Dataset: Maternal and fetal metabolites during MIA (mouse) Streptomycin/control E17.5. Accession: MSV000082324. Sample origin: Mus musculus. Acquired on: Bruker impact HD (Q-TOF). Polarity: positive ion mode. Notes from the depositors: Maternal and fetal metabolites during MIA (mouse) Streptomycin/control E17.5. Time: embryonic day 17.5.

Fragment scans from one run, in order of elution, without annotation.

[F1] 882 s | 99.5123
INTENSE (above 50% of base peak): 97.009
MODERATE (10-50%): 88.004	98.008
FAINT (below 10%): 96.009	89.000	78.999	87.005	90.948

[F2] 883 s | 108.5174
INTENSE (above 50% of base peak): 87.004	96.010	98.013
MODERATE (10-50%): 86.008	106.014	105.016	97.008
FAINT (below 10%): 88.021	95.013	99.010	95.030	87.028	77.995	100.011	99.948	104.016	98.962	87.079

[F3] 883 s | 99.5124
INTENSE (above 50% of base peak): 97.010
MODERATE (10-50%): 96.009	88.004	87.005	89.003
FAINT (below 10%): 98.006	79.000	92.952	97.976	90.009	88.029	77.983

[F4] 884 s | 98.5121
INTENSE (above 50% of base peak): 87.003	96.009
MODERATE (10-50%): 97.009	86.007	88.006	90.949
FAINT (below 10%): 88.025	92.946	95.010	79.000	87.028	96.982	83.997	87.961	78.005	78.034

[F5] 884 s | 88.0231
INTENSE (above 50% of base peak): 86.008
MODERATE (10-50%): 76.932	77.998

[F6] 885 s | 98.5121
INTENSE (above 50% of base peak): 87.004
MODERATE (10-50%): 96.010	97.008
FAINT (below 10%): 95.011	88.022	90.945	88.042	87.063	86.007	93.038	89.001	78.000	84.002	91.946	77.014

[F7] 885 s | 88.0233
INTENSE (above 50% of base peak): 86.007
MODERATE (10-50%): 86.508

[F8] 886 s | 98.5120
INTENSE (above 50% of base peak): 87.004	96.009
FAINT (below 10%): 95.012	86.006	97.012	89.007	92.945	90.947	87.065	76.998	90.009	78.999	86.959	88.005

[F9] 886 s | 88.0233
INTENSE (above 50% of base peak): 86.007
FAINT (below 10%): 77.998	74.938

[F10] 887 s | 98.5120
INTENSE (above 50% of base peak): 87.005	96.010
FAINT (below 10%): 86.007	77.998	97.010	95.011	90.945	77.000	96.103

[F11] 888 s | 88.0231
INTENSE (above 50% of base peak): 86.005	77.999
MODERATE (10-50%): 76.999	85.005
FAINT (below 10%): 74.938

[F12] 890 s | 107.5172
INTENSE (above 50% of base peak): 95.011
MODERATE (10-50%): 86.006	87.006	96.010	105.014	86.026	88.950	104.036	93.019	76.999	98.970	91.954	105.932	97.951	104.016

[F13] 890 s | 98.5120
INTENSE (above 50% of base peak): 87.004	96.009
FAINT (below 10%): 77.998	97.011	95.012	86.005	90.947	95.983	86.974

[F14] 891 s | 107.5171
INTENSE (above 50% of base peak): 86.006	95.010	87.004
MODERATE (10-50%): 96.011	99.013	104.021	88.954	95.908	93.021
FAINT (below 10%): 90.904	99.948	98.939

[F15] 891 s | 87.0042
INTENSE (above 50% of base peak): 87.002
MODERATE (10-50%): 85.005

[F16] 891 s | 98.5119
INTENSE (above 50% of base peak): 87.004	96.009
FAINT (below 10%): 90.947	86.005	88.006	97.009	77.998	95.010

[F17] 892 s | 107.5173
INTENSE (above 50% of base peak): 86.006
MODERATE (10-50%): 87.005	96.011	95.012	98.016	86.055	93.021
FAINT (below 10%): 81.035	104.030	97.951

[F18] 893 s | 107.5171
INTENSE (above 50% of base peak): 86.007	87.005
MODERATE (10-50%): 95.011	96.007	104.019
FAINT (below 10%): 98.015	92.019	97.950	83.927

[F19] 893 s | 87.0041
INTENSE (above 50% of base peak): 87.005	77.118
MODERATE (10-50%): 77.001

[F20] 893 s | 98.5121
INTENSE (above 50% of base peak): 87.004	96.009
FAINT (below 10%): 95.011	86.007	90.948	77.997

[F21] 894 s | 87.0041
INTENSE (above 50% of base peak): 86.007
MODERATE (10-50%): 87.004	86.060

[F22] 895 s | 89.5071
INTENSE (above 50% of base peak): 87.004
MODERATE (10-50%): 86.006
FAINT (below 10%): 77.999

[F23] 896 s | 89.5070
INTENSE (above 50% of base peak): 87.004
MODERATE (10-50%): 86.007
FAINT (below 10%): 77.999

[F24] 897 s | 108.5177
INTENSE (above 50% of base peak): 87.004
MODERATE (10-50%): 96.009	99.948
FAINT (below 10%): 90.947	86.008	97.011	95.012	105.016	88.003	81.937

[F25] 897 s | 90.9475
INTENSE (above 50% of base peak): 87.005
FAINT (below 10%): 90.947	81.945	88.006	77.999	81.967

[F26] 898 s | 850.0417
INTENSE (above 50% of base peak): 808.007	850.053
MODERATE (10-50%): 809.011	563.973	675.983	471.959	175.986	543.960	299.930
FAINT (below 10%): 411.945	480.014	309.909	405.931	425.222	738.879	807.824	621.146	154.951	339.934	173.986	276.972	320.898	623.764	230.924	267.010	362.768	431.933	441.972

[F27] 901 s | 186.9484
INTENSE (above 50% of base peak): 181.951	117.978	163.938
MODERATE (10-50%): 119.950	119.975	128.948	114.971	161.967	179.953	143.958	164.942	182.954	126.974	141.959	105.933	153.954	95.951	118.941	116.969	137.954	145.931	131.975	117.935	136.956	138.980	107.951	142.959	163.968
